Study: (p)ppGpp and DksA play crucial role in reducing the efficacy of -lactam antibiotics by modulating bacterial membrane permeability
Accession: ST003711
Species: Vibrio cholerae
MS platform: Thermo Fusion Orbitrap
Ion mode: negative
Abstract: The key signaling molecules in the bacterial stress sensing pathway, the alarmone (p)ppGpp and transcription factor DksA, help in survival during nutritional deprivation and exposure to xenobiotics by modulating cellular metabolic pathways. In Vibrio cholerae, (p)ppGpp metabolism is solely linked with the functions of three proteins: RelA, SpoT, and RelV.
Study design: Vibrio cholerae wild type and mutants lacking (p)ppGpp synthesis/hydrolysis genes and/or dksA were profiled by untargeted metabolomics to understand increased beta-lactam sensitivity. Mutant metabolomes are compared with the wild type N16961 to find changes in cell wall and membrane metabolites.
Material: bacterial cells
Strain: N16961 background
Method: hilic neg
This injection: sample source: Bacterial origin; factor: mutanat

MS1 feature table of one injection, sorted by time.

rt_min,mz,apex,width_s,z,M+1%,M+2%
5.87,360.7992,9.4e3,9,-,-,-
5.87,352.0645,8.8e3,7,-,-,-
5.87,170.0458,7.8e3,9,-,-,-
5.87,276.9885,7.6e3,9,-,-,-
5.87,436.7291,6.8e3,34,-,-,-
5.90,205.0830,4.7e4,9,-,-,-
5.90,145.0505,2.2e4,14,-,-,-
5.90,405.5444,1.3e4,7,-,-,-
5.90,271.0227,5.5e3,9,-,-,-
5.90,112.0402,5.4e3,20,-,-,-
5.90,330.1673,5.2e3,7,-,-,-
5.93,846.0750,4.1e4,7,1,25,-
5.93,85.0293,3.4e4,11,-,-,-
5.93,422.5340,2.9e4,7,-,-,-
5.93,103.0399,2.9e4,11,-,-,-
5.93,540.0541,2.8e4,7,-,-,-
5.93,156.0301,2.1e4,7,-,-,-
5.93,258.9185,2.0e4,9,-,-,-
5.93,130.0508,1.6e4,14,-,-,-
5.93,114.0195,1.2e4,55,-,-,-
5.93,346.1622,8.1e3,7,-,-,-
5.93,260.9157,7.8e3,7,-,-,-
5.93,278.9293,6.8e3,14,-,-,-
5.93,352.8620,6.3e3,14,-,-,-
5.93,296.9188,4.8e3,27,-,-,-
5.96,209.0667,3.5e4,11,-,-,-
5.96,425.5690,3.1e4,7,-,-,-
5.96,356.9929,2.2e4,9,-,-,-
5.96,229.9525,2.1e4,9,-,-,-
5.96,884.0308,1.7e4,7,-,-,-
5.96,243.0624,1.6e4,12,-,-,-
5.96,246.8143,1.1e4,16,-,-,-
5.96,556.0493,1.0e4,14,-,-,-
5.96,294.9032,1.0e4,18,-,-,-
5.96,344.7913,1.0e4,9,-,-,-
5.96,322.7441,9.1e3,7,-,-,-
5.96,368.8358,9.1e3,9,-,-,-
5.96,286.8901,8.4e3,21,-,-,-
5.96,161.0566,8.2e3,7,-,-,-
5.96,316.1516,8.1e3,16,-,-,-
5.96,170.8332,7.5e3,7,-,-,-
5.96,248.8115,6.4e3,23,-,-,-
5.96,169.0870,5.3e3,43,-,-,-
5.99,468.0329,4.8e4,7,-,-,-
5.99,766.1084,4.6e4,7,-,-,-
5.99,354.9940,3.2e4,9,-,-,-
5.99,234.0620,3.0e4,9,-,-,-
5.99,189.0880,2.4e4,12,-,-,-
5.99,401.5285,2.0e4,7,-,-,-
5.99,804.0639,1.8e4,7,-,-,-
5.99,155.0461,1.3e4,27,-,-,-
5.99,274.0683,9.3e3,9,-,-,-
5.99,229.0355,9.3e3,7,-,-,-
5.99,310.9345,8.0e3,20,-,-,-
5.99,195.0510,7.6e3,11,-,-,-
5.99,166.0226,6.8e3,62,-,-,-
5.99,143.0210,6.2e3,28,-,-,-
5.99,172.8301,5.7e3,7,-,-,-
6.02,186.0174,1.8e4,7,-,-,-
6.02,351.9976,1.3e4,9,-,-,-
6.02,255.1100,1.3e4,9,-,-,-
6.02,203.0561,1.1e4,11,-,-,-
6.02,187.1088,8.1e3,9,-,-,-
6.02,211.0013,8.0e3,9,-,-,-
6.02,181.9859,5.8e3,7,-,-,-
6.05,358.1440,5.2e4,7,-,-,-
6.05,406.9669,4.2e4,7,-,-,-
6.05,260.0777,3.5e4,9,-,-,-
6.05,646.2582,3.0e4,5,-,-,-
6.05,498.0434,2.6e4,7,-,-,-
6.05,175.0247,2.5e4,9,-,-,-
6.05,259.9317,2.5e4,5,-,-,-
6.05,455.0976,2.4e4,11,-,-,-
6.05,221.9755,2.4e4,9,-,-,-
6.05,241.9605,2.2e4,7,-,-,-
6.05,204.0045,2.1e4,9,-,-,-
6.05,266.0050,1.9e4,7,-,-,-
6.05,546.0647,1.7e4,7,-,-,-
6.05,321.0495,1.7e4,11,-,-,-
6.05,557.0805,1.5e4,7,-,-,-
6.05,189.0404,1.4e4,7,-,-,-
6.05,390.0561,1.4e4,9,-,-,-
6.05,528.0542,1.3e4,7,-,-,-
6.05,103.0035,1.2e4,50,-,-,-
6.05,332.1465,9.6e3,7,-,-,-
6.05,125.0243,8.8e3,11,-,-,-
6.05,302.1359,6.8e3,12,-,-,-
6.05,157.0144,6.0e3,25,-,-,-
6.05,137.8917,5.6e3,34,-,-,-
6.05,359.1574,5.4e3,7,-,-,-
6.08,168.0277,4.7e4,7,-,-,-
6.08,373.1003,4.6e4,7,-,-,-
6.08,175.0723,3.5e4,7,-,-,-
6.08,233.0304,3.1e4,7,-,-,-
6.08,213.0170,2.4e4,11,-,-,-
6.08,371.0092,2.4e4,7,-,-,-
6.08,215.1038,2.1e4,9,-,-,-
6.08,298.0698,1.8e4,11,-,-,-
6.08,156.0666,1.8e4,11,-,-,-
6.08,242.0672,1.7e4,7,-,-,-
6.08,228.0488,1.5e4,9,-,-,-
6.08,308.0990,1.4e4,7,-,-,-
6.08,244.0140,1.2e4,7,-,-,-
6.08,512.5738,1.2e4,12,-,-,-
6.08,288.1203,1.1e4,7,-,-,-
6.08,163.0248,1.0e4,9,-,-,-
6.08,278.0884,1.0e4,7,-,-,-
6.08,139.0399,1.0e4,11,-,-,-
6.08,186.0407,7.8e3,11,-,-,-
6.08,420.0897,7.6e3,11,-,-,-
6.08,171.0298,7.0e3,12,-,-,-
6.08,202.0353,6.4e3,9,-,-,-
6.11,526.1182,5.2e4,9,-,-,-
6.11,574.0597,3.9e4,9,-,-,-
6.11,562.0950,3.8e4,9,-,-,-
6.11,344.0403,3.3e4,7,-,-,-
6.11,123.9019,3.0e4,11,-,-,-
6.11,146.0664,2.9e4,5,-,-,-
6.11,380.0946,2.3e4,7,-,-,-
6.11,136.8630,1.8e4,7,-,-,-
6.11,493.1092,1.7e4,7,-,-,-
6.11,260.0890,1.6e4,9,-,-,-
6.11,566.1234,1.3e4,7,-,-,-
6.11,241.0944,1.2e4,9,-,-,-
6.11,125.9001,9.7e3,16,-,-,-
6.11,226.9963,7.7e3,12,-,-,-
6.11,125.8990,6.9e3,21,-,-,-
6.11,187.0248,5.1e3,9,-,-,-
6.14,354.0615,5.4e4,7,-,-,-
6.14,173.0567,5.4e4,7,-,-,-
6.14,168.9907,5.0e4,9,-,-,-
6.14,343.0501,5.0e4,7,-,-,-
6.14,589.2102,4.4e4,7,-,-,-
6.14,453.0155,4.2e4,9,-,-,-
6.14,421.0352,3.3e4,9,-,-,-
6.14,423.0333,2.8e4,9,-,-,-
6.14,231.0987,2.5e4,7,-,-,-
6.14,444.0235,2.5e4,7,-,-,-
6.14,135.8947,2.1e4,23,-,-,-
6.14,98.9557,2.0e4,7,-,-,-
6.14,620.0538,1.9e4,7,-,-,-
6.14,356.0156,1.7e4,9,-,-,-
6.14,398.5454,1.7e4,9,-,-,-
6.14,531.0651,1.7e4,7,-,-,-
6.14,600.0510,1.6e4,7,-,-,-
6.14,425.0705,1.5e4,7,-,-,-
6.14,920.3747,1.4e4,7,-,-,-
6.14,185.0568,1.3e4,7,-,-,-
6.14,265.1482,1.2e4,11,-,-,-
6.14,177.0404,1.1e4,27,-,-,-
6.14,132.9000,1.0e4,23,-,-,-
6.14,306.9299,6.0e3,7,-,-,-
6.14,178.8416,5.3e3,27,-,-,-
6.17,614.6417,5.3e4,9,2,52,-
6.17,683.2255,4.5e4,7,-,-,-
6.17,481.0966,4.1e4,9,-,-,-
6.17,475.0628,4.0e4,9,-,-,-
6.17,160.0614,3.8e4,7,-,-,-
6.17,363.6110,3.7e4,7,2,42,-
6.17,728.2290,3.4e4,7,1,33,-
6.17,665.1452,3.3e4,7,-,-,-
6.17,405.0918,2.7e4,5,-,-,-
6.17,398.0535,2.6e4,9,-,-,-
6.17,571.1283,2.6e4,7,-,-,-
6.17,274.1047,2.5e4,7,-,-,-
6.17,215.0674,2.1e4,7,-,-,-
6.17,485.0916,2.1e4,9,-,-,-
6.17,347.0531,2.1e4,11,-,-,-
6.17,483.1334,1.9e4,9,-,-,-
6.17,205.0354,1.8e4,23,-,-,-
6.17,384.1151,9.0e3,7,-,-,-
6.20,603.6611,3.9e4,7,2,59,-
6.20,343.0202,3.4e4,7,-,-,-
6.20,338.0667,3.4e4,5,-,-,-
6.20,687.1075,3.2e4,9,-,-,-
6.20,518.0696,2.7e4,7,-,-,-
6.20,439.0861,2.6e4,18,-,-,-
6.20,304.1152,2.6e4,12,-,-,-
6.20,588.0754,2.5e4,7,-,-,-
6.20,419.9885,2.5e4,11,-,-,-
6.20,271.0340,2.4e4,9,-,-,-
6.20,329.0306,1.7e4,11,-,-,-
6.20,477.0599,1.7e4,9,-,-,-
6.20,257.0070,9.6e3,25,-,-,-
6.20,360.9848,9.4e3,7,-,-,-
6.20,112.0402,6.3e3,7,-,-,-
6.23,74.0246,5.2e4,14,-,-,-
6.23,318.5119,4.0e4,9,-,-,-
6.23,244.9391,2.2e4,9,-,-,-
6.23,554.0627,2.1e4,7,2,39,-
6.23,283.1049,1.2e4,7,-,-,-
6.23,347.0400,8.3e3,7,-,-,-
6.23,564.0639,7.7e3,7,-,-,-
6.23,270.8588,6.0e3,7,-,-,-
6.23,326.1109,4.3e3,12,-,-,-
6.26,164.0386,4.1e4,9,-,-,-
6.26,410.0275,2.2e4,14,-,-,-
6.26,463.9784,1.8e4,9,-,-,-
6.26,222.9416,1.7e4,11,-,-,-
6.26,330.6047,1.3e4,7,-,-,-
6.26,401.0160,7.4e3,14,-,-,-
6.26,118.0409,6.8e3,55,-,-,-
6.26,542.0100,5.9e3,12,-,-,-
6.29,246.0175,2.0e4,34,-,-,-
6.29,332.9553,2.0e4,9,-,-,-
6.29,203.0674,2.0e4,14,-,-,-
6.29,127.0512,1.5e4,7,-,-,-
6.29,306.9394,1.4e4,9,-,-,-
6.29,169.8770,1.4e4,30,-,-,-
6.29,481.9890,1.4e4,9,-,-,-
6.29,431.0365,1.1e4,9,-,-,-
6.29,361.0668,1.1e4,7,-,-,-
6.29,320.9187,8.1e3,11,-,-,-
6.29,579.9658,7.5e3,9,-,-,-
6.29,213.0041,5.4e3,18,-,-,-
6.29,108.0215,4.4e3,43,-,-,-
6.32,268.9835,5.4e4,16,-,-,-
6.32,444.0330,4.9e4,16,-,-,-
6.32,88.9879,3.0e4,25,-,-,-
6.32,402.0112,2.1e4,12,-,-,-
6.32,497.9838,1.4e4,7,-,-,-
6.32,584.1040,1.4e4,7,-,-,-
6.32,243.0390,1.3e4,7,-,-,-
6.32,421.0059,1.2e4,9,-,-,-
6.32,404.9164,1.2e4,9,-,-,-
6.32,523.9994,1.2e4,7,-,-,-
6.32,561.9552,8.9e3,14,-,-,-
6.32,125.0355,7.3e3,55,-,-,-
6.32,145.0981,4.9e3,9,-,-,-
6.32,420.2507,4.5e3,46,-,-,-
6.34,104.0351,4.7e4,11,-,-,-
6.34,282.9628,3.7e4,9,-,-,-
6.34,236.9572,3.4e4,7,-,-,-
6.34,394.9554,3.2e4,11,-,-,-
6.34,291.0836,2.9e4,9,-,-,-
6.34,420.0218,2.8e4,9,-,-,-
6.34,505.9887,2.7e4,16,-,-,-
6.34,649.1009,2.3e4,7,-,-,-
6.34,460.0280,2.2e4,9,-,-,-
6.34,180.9309,2.2e4,25,-,-,-
6.34,326.9890,1.9e4,9,-,-,-
6.34,442.0173,1.8e4,14,-,-,-
6.34,312.8690,1.7e4,16,-,-,-
6.34,421.0754,1.6e4,7,-,-,-
6.34,628.8654,1.6e4,9,-,-,-
6.34,454.9767,1.6e4,9,-,-,-
6.34,113.0355,1.4e4,9,-,-,-
6.34,530.8883,1.4e4,9,-,-,-
6.34,836.6552,1.2e4,9,-,-,-
6.34,196.9447,1.2e4,23,-,-,-
6.34,180.0877,1.2e4,11,-,-,-
6.34,199.0014,1.2e4,16,-,-,-
6.34,99.0086,1.1e4,50,-,-,-
6.34,387.0101,1.1e4,7,-,-,-
6.34,270.9319,1.0e4,16,-,-,-
6.34,136.9644,1.0e4,16,-,-,-
6.34,229.0232,1.0e4,9,-,-,-
6.34,726.8425,9.8e3,7,-,-,-
6.34,266.0705,9.8e3,11,-,-,-
6.34,310.9939,9.6e3,12,-,-,-
6.34,196.9762,8.1e3,9,-,-,-
6.34,366.9605,8.1e3,11,-,-,-
6.34,666.8212,7.2e3,9,-,-,-
6.34,135.0310,6.3e3,34,-,-,-
6.34,514.9144,6.0e3,9,-,-,-
6.34,141.9236,5.1e3,44,-,-,-
6.37,314.9057,4.1e4,23,-,-,-
6.37,214.8919,4.1e4,14,-,-,-
6.37,602.7454,3.7e4,12,-,-,-
6.37,216.9285,3.4e4,14,-,-,-
6.37,700.7226,3.3e4,9,-,-,-
6.37,492.9325,3.2e4,11,-,-,-
6.37,662.7665,2.9e4,9,-,-,-
6.37,526.8334,2.7e4,11,-,-,-
6.37,586.7714,2.7e4,11,-,-,-
6.37,98.9737,2.5e4,12,-,-,-
6.37,450.8384,2.4e4,20,-,-,-
6.37,488.7944,2.4e4,18,-,-,-
6.37,548.8153,2.2e4,9,-,-,-
6.37,174.9469,2.1e4,14,-,-,-
6.37,590.9096,2.1e4,9,-,-,-
6.37,412.8827,2.0e4,28,-,-,-
6.37,684.7485,1.8e4,11,-,-,-
6.37,738.6785,1.8e4,9,-,-,-
6.37,349.9816,1.7e4,9,-,-,-
6.37,198.9179,1.6e4,14,-,-,-
6.37,554.1234,1.6e4,7,-,-,-
6.37,385.0656,1.5e4,7,-,-,-
6.37,234.9006,1.3e4,12,-,-,-
6.37,798.6994,1.3e4,7,-,-,-
6.37,722.7045,1.3e4,16,-,-,-
6.37,390.9008,1.3e4,23,-,-,-
6.37,196.9507,1.1e4,9,-,-,-
6.37,646.7921,1.0e4,9,-,-,-
6.37,747.0778,9.9e3,7,-,-,-
6.37,430.8547,7.5e3,44,-,-,-
6.37,113.0606,6.6e3,50,-,-,-
6.37,122.0722,6.6e3,9,-,-,-
6.37,874.6105,6.0e3,7,-,-,-
6.37,158.9253,6.0e3,11,-,-,-
6.37,270.2158,5.3e3,48,-,-,-
6.37,166.0621,4.9e3,9,-,-,-
6.40,504.7683,3.9e4,18,-,-,-
6.40,131.0825,3.7e4,9,-,-,-
6.40,332.8778,1.7e4,20,-,-,-
6.40,624.7275,1.7e4,14,-,-,-
6.40,272.1618,1.7e4,11,-,-,-
6.40,272.0655,1.4e4,7,-,-,-
6.40,252.0393,1.2e4,12,-,-,-
6.40,350.8248,1.2e4,14,-,-,-
6.40,447.9586,1.1e4,7,-,-,-
6.40,776.6342,1.1e4,12,-,-,-
6.40,531.2425,9.8e3,7,-,-,-
6.40,506.7661,9.7e3,16,-,-,-
6.40,760.6598,9.5e3,16,-,-,-
6.40,604.7437,8.9e3,11,-,-,-
6.40,245.0335,8.7e3,25,-,-,-
6.40,501.6656,8.0e3,20,-,-,-
6.40,227.1150,7.2e3,7,-,-,-
6.40,254.9590,6.2e3,11,-,-,-
6.40,642.6993,5.8e3,11,-,-,-
6.43,352.8615,3.8e4,20,-,-,-
6.43,169.0982,3.7e4,7,-,-,-
6.43,285.0859,2.7e4,9,-,-,-
6.43,640.7015,2.2e4,14,-,-,-
6.43,406.7914,1.5e4,20,-,-,-
6.43,271.1050,9.2e3,7,-,-,-
6.43,213.1497,7.4e3,138,-,-,-
6.43,714.6340,7.2e3,14,-,-,-
6.43,246.9503,6.3e3,20,-,-,-
6.43,490.7925,6.1e3,7,-,-,-
6.43,626.7254,6.0e3,11,-,-,-
6.43,678.6569,5.8e3,7,-,-,-
6.43,380.0157,5.2e3,18,-,-,-
6.43,157.0504,4.7e3,35,-,-,-
6.46,686.1597,2.5e4,11,-,-,-
6.46,439.0965,1.9e4,7,-,-,-
6.46,223.0856,1.3e4,7,-,-,-
6.46,542.7240,1.1e4,16,-,-,-
6.46,526.7502,9.9e3,18,-,-,-
6.46,580.6985,8.9e3,18,-,-,-
6.46,279.2332,7.0e3,48,-,-,-
6.46,616.6569,6.9e3,12,-,-,-
6.46,218.0065,5.7e3,37,-,-,-
6.49,425.0810,4.9e4,9,-,-,-
6.49,178.0720,4.7e4,9,-,-,-
6.49,172.8990,3.0e4,30,-,-,-
6.49,442.7680,2.8e4,23,-,-,-
6.49,173.0931,2.7e4,7,-,-,-
6.49,154.9282,2.6e4,34,-,-,-
6.49,342.5762,2.5e4,7,-,-,-
6.49,426.7940,2.1e4,27,-,-,-
6.49,578.7011,1.8e4,14,-,-,-
6.49,444.7655,1.8e4,20,-,-,-
6.49,562.7270,1.3e4,21,-,-,-
6.49,268.8794,1.2e4,37,-,-,-
6.49,288.8246,1.0e4,21,-,-,-
6.49,390.8175,8.3e3,20,-,-,-
6.49,698.6599,7.0e3,21,-,-,-
6.49,636.6596,6.4e3,21,-,-,-
6.49,141.0920,6.1e3,44,-,-,-
6.49,78.9187,6.0e3,35,-,-,-
6.49,564.7244,5.8e3,25,-,-,-
6.49,267.1968,5.3e3,21,-,-,-
6.49,190.0389,5.0e3,9,-,-,-
6.49,339.2001,4.8e3,37,-,-,-
6.49,554.6565,4.3e3,11,-,-,-
6.49,546.7534,4.2e3,12,-,-,-
6.52,318.1309,1.9e4,5,-,-,-
6.52,380.7678,1.8e4,30,-,-,-
6.52,382.7651,1.6e4,20,-,-,-
6.52,464.7500,1.3e4,16,-,-,-
6.52,276.9499,1.2e4,30,-,-,-
6.52,502.7239,9.0e3,16,-,-,-
6.52,516.7005,8.8e3,21,-,-,-
6.52,277.1519,8.3e3,7,-,-,-
6.52,244.8349,8.1e3,23,-,-,-
6.52,316.8640,7.7e3,32,-,-,-
6.52,242.9854,7.1e3,48,-,-,-
6.52,122.0327,6.9e3,44,-,-,-
6.52,600.6830,6.8e3,12,-,-,-
6.52,222.9681,6.8e3,27,-,-,-
6.52,518.6980,6.7e3,21,-,-,-
6.52,538.6826,6.0e3,18,-,-,-
6.52,80.9166,5.6e3,39,-,-,-
6.52,93.0093,5.2e3,46,-,-,-
6.52,265.1481,4.8e3,34,-,-,-
6.52,410.8201,4.4e3,11,-,-,-
6.52,298.9318,4.3e3,27,-,-,-
6.52,248.1739,4.3e3,16,-,-,-
6.55,306.8352,5.0e4,30,-,-,-
6.55,308.8326,2.3e4,23,-,-,-
6.55,214.1562,2.0e4,11,-,-,-
6.55,338.9890,1.9e4,34,-,-,-
6.55,406.8098,1.5e4,32,-,-,-
6.55,292.8586,1.5e4,25,-,-,-
6.55,344.7912,1.2e4,37,-,-,-
6.55,480.7241,1.1e4,21,-,-,-
6.55,328.8173,1.0e4,30,-,-,-
6.55,428.7916,1.0e4,32,-,-,-
